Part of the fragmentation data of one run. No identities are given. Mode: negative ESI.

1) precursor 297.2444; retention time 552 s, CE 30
```
63.9724(6)
68.9945(9)
110.8649(8)
112.9846(10)
164.8828(17)
172.9532(10)
270.2664(9)
297.2453(100)
```

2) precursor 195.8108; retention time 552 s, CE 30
```
61.9871(8)
65.0552(5)
82.0987(7)
104.1021(6)
132.8676(8)
134.8650(15)
160.8418(100)
164.8899(8)
195.8117(35)
```

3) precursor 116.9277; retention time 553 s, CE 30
```
66.0085(5)
73.0282(2)
90.0084(1)
99.9249(28)
100.9250(2)
108.0448(1)
116.9277(100)
```

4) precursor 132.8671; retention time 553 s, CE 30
```
61.9871(11)
62.9840(2)
63.9914(10)
65.9976(2)
68.9946(100)
102.0266(2)
112.9847(37)
115.9199(14)
119.8773(2)
132.8671(90)
```

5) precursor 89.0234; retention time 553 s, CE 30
```
75.4591(4)
79.2207(4)
89.0235(100)
```

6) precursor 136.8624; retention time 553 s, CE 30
```
69.9825(5)
93.0335(6)
109.0511(11)
136.8624(100)
```

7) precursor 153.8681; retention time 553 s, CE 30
```
85.0033(50)
87.9993(12)
127.0257(84)
153.8682(100)
```

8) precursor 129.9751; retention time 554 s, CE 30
```
61.9872(100)
```

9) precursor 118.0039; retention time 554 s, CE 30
```
66.0086(100)
73.8976(4)
100.9249(11)
118.0041(11)
```

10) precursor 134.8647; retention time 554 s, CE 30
```
99.9249(4)
109.0518(2)
134.8647(100)
```

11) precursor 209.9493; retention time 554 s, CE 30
```
61.9872(100)
63.0729(3)
83.0591(4)
148.0518(4)
164.8912(4)
164.9025(4)
164.9453(3)
209.9495(20)
```

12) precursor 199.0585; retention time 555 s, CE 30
```
61.9872(100)
95.0017(5)
100.9132(5)
121.8728(4)
130.1652(5)
136.8619(20)
161.8608(6)
162.8392(31)
164.8364(23)
```

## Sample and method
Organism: Homo sapiens
MS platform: Thermo Q Exactive Orbitrap
Sample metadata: material: cultured cells; treatment: normoxia (control); method: negative mode, reversed phase; time: 24 h; strain: T24 bladder cancer cell line; chromatography: Reversed phase; Acquity UPLC HSS T3 (150 x 2.1mm,1.8um)
Dataset: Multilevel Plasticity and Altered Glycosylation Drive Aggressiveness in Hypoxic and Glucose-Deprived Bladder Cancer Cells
